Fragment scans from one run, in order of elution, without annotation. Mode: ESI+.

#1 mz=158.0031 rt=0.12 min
- +++, above 50% of base peak: 125.003
- ++, 15-50%: 97.008; 106.992; 113.964; 128.951; 131.974; 135.945; 146.961; 153.956
- +, below 15%: 78.998; 88.969; 89.940; 90.948; 107.951; 114.055; 116.071; 125.961; 149.985

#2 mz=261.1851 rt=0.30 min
- +++, above 50% of base peak: 261.185
- ++, 15-50%: 149.023
- +, below 15%: 88.022; 116.054; 120.082; 134.897; 163.114; 205.125

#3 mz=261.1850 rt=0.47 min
- +++, above 50% of base peak: 261.185
- ++, 15-50%: 149.024
- +, below 15%: 75.912; 113.930; 116.055; 118.876; 154.103; 205.127

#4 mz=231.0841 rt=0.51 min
- +++, above 50% of base peak: 84.960; 85.029; 231.084
- ++, 15-50%: 173.081; 176.941; 192.911; 208.959; 210.924
- +, below 15%: 86.098; 102.971; 126.093; 184.100; 190.950; 204.937; 212.954; 222.946; 226.956; 227.940

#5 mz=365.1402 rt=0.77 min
- +++, above 50% of base peak: 365.140
- +, below 15%: 90.978; 109.005; 140.069; 203.055; 220.867; 291.331; 314.894

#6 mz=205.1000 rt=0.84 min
- +++, above 50% of base peak: 146.060; 188.070
- +, below 15%: 84.961; 118.067; 139.984; 141.980; 144.083; 147.066; 149.025; 155.979; 159.094; 163.942; 170.061; 181.953; 189.075; 194.946; 201.935; 205.101

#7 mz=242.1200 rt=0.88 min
- +++, above 50% of base peak: 105.034
- ++, 15-50%: 242.118
- +, below 15%: 95.050; 95.087; 106.038; 123.082; 155.977; 175.007; 194.946; 195.946; 196.943; 198.114; 203.886; 208.886; 218.963; 219.960; 220.909; 232.938

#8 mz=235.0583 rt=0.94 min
- +++, above 50% of base peak: 213.923
- ++, 15-50%: 183.912; 201.922; 203.939; 231.933; 235.057
- +, below 15%: 84.961; 90.978; 99.989; 113.964; 117.999; 169.934; 177.057; 179.108; 185.930; 207.057; 212.966; 219.937

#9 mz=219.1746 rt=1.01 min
- +++, above 50% of base peak: 195.943; 196.940; 219.178
- ++, 15-50%: 90.978; 174.985; 194.946
- +, below 15%: 84.956; 84.961; 105.035; 105.071; 172.955; 174.974; 190.955; 197.942; 198.003; 203.146; 205.162; 214.954

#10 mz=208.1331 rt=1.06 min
- +++, above 50% of base peak: 149.060; 184.969; 203.938; 208.136
- ++, 15-50%: 84.960; 174.985; 185.928; 186.965; 192.105
- +, below 15%: 107.051; 143.999; 150.065; 151.040; 177.057; 185.973; 186.938; 198.926; 204.978

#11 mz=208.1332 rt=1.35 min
- +++, above 50% of base peak: 149.060; 184.969; 203.938; 208.136
- ++, 15-50%: 84.960; 174.985; 185.928; 186.965; 192.105
- +, below 15%: 107.051; 143.999; 150.066; 151.041; 176.983; 177.057; 185.972; 186.938; 191.073

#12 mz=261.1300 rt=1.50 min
- +++, above 50% of base peak: 261.131
- ++, 15-50%: 84.960
- +, below 15%: 86.097; 149.025; 149.884; 175.076; 179.109; 203.072; 219.959; 225.171; 237.888; 237.912; 238.934; 255.921; 256.943

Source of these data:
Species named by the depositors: Homo sapiens
Acquired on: Q Exactive
Preparation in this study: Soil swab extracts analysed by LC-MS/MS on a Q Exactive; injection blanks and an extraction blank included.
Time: 4 days since placement
Material: soil beneath corpse left hip
Treatment: corpse decomposition
Health: pre rupture
Setting: pine forest
Study: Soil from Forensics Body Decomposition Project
